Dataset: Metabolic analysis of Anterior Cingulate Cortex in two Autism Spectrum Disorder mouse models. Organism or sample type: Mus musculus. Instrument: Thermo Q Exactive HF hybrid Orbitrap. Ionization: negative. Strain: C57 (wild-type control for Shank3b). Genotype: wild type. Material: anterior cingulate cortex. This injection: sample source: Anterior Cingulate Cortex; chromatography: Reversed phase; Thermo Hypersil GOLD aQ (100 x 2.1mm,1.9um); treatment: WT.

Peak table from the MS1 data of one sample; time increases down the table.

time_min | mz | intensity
15.39 | 808.4770 | 1.8e5
15.39 | 936.5796 | 1.5e5
15.39 | 322.1956 | 1.3e5
15.41 | 912.6183 | 1.9e5
15.41 | 855.5255 | 1.7e5
15.41 | 489.3769 | 9.7e4
15.41 | 133.9241 | 9.6e4
15.42 | 608.3965 | 3.8e5
15.42 | 485.2738 | 3.5e5
15.42 | 585.1994 | 3.4e5
15.42 | 423.2617 | 1.9e5
15.42 | 732.4479 | 1.6e5
15.42 | 151.8571 | 1.0e5
15.42 | 250.1455 | 9.6e4
15.44 | 696.4896 | 2.6e5
15.44 | 529.2813 | 1.6e5
15.44 | 600.5139 | 1.3e5
15.44 | 610.5423 | 1.1e5
15.44 | 736.4944 | 1.1e5
15.45 | 311.2966 | 4.9e5
15.45 | 415.3055 | 3.5e5
15.45 | 414.3092 | 1.8e5
15.45 | 746.3732 | 1.7e5
15.45 | 857.6928 | 1.6e5
15.45 | 363.2893 | 1.5e5
15.45 | 371.2977 | 1.3e5
15.47 | 665.3948 | 2.1e5
15.47 | 391.2841 | 2.1e5
15.47 | 207.9792 | 1.3e5
15.48 | 115.9444 | 3.2e5
15.48 | 457.2275 | 1.6e5
15.48 | 260.9564 | 1.5e5
15.48 | 115.9162 | 1.5e5
15.48 | 429.3406 | 1.4e5
15.48 | 614.3841 | 1.4e5
15.50 | 368.3177 | 6.6e5
15.50 | 484.2595 | 1.4e5
15.50 | 201.9580 | 1.3e5
15.50 | 485.2571 | 1.1e5
15.52 | 886.5495 | 3.2e5
15.52 | 933.5377 | 2.6e5
15.52 | 383.2102 | 1.4e5
15.52 | 439.2381 | 1.2e5
15.52 | 429.2665 | 1.0e5
15.53 | 115.8988 | 3.1e5
15.53 | 786.5077 | 2.4e5
15.53 | 670.4113 | 1.7e5
15.53 | 854.5947 | 1.1e5
15.55 | 842.5945 | 7.1e5
15.55 | 115.9243 | 2.9e5
15.55 | 830.5212 | 2.6e5
15.55 | 779.9316 | 1.4e5
15.55 | 748.5309 | 1.2e5
15.55 | 672.4254 | 1.0e5
15.55 | 809.9412 | 9.9e4
15.57 | 806.5005 | 1.8e5
15.57 | 674.4064 | 9.5e4
15.58 | 804.6152 | 3.9e5
15.60 | 297.2806 | 1.0e6
15.60 | 335.2965 | 9.1e5
15.60 | 165.8378 | 1.6e5
15.60 | 162.9314 | 1.0e5
15.62 | 931.5207 | 2.6e5
15.62 | 812.5473 | 1.3e5
15.63 | 882.5219 | 5.3e5
15.63 | 862.5633 | 2.9e5
15.63 | 848.5708 | 1.9e5
15.63 | 163.8408 | 1.6e5
15.63 | 724.5316 | 1.3e5
15.63 | 932.5875 | 1.2e5
15.63 | 199.8515 | 1.2e5
15.63 | 840.5380 | 1.1e5
15.63 | 214.8600 | 9.6e4
15.65 | 912.5755 | 5.4e5
15.65 | 794.5006 | 3.5e5
15.65 | 343.1410 | 3.4e5
15.65 | 736.5756 | 2.0e5
15.65 | 229.9430 | 1.6e5
15.65 | 304.0532 | 1.1e5
15.65 | 827.4932 | 1.1e5
15.65 | 119.9247 | 9.8e4
15.66 | 889.6291 | 2.0e5
15.66 | 684.4263 | 1.5e5
15.66 | 370.2793 | 1.4e5
15.66 | 474.2584 | 1.1e5
15.68 | 880.5009 | 3.5e5
15.68 | 836.5488 | 1.9e5
15.68 | 208.9220 | 1.4e5
15.68 | 773.5875 | 1.2e5
15.68 | 915.5261 | 1.1e5
15.68 | 431.1552 | 9.3e4
15.70 | 703.5547 | 9.4e4
15.71 | 323.2963 | 3.0e5
15.72 | 769.5052 | 8.7e5
15.72 | 814.5259 | 3.4e5
15.72 | 838.5242 | 2.8e5
15.72 | 817.6465 | 2.4e5
15.72 | 686.3547 | 2.3e5
15.72 | 191.6355 | 1.1e5
15.72 | 864.5384 | 1.0e5
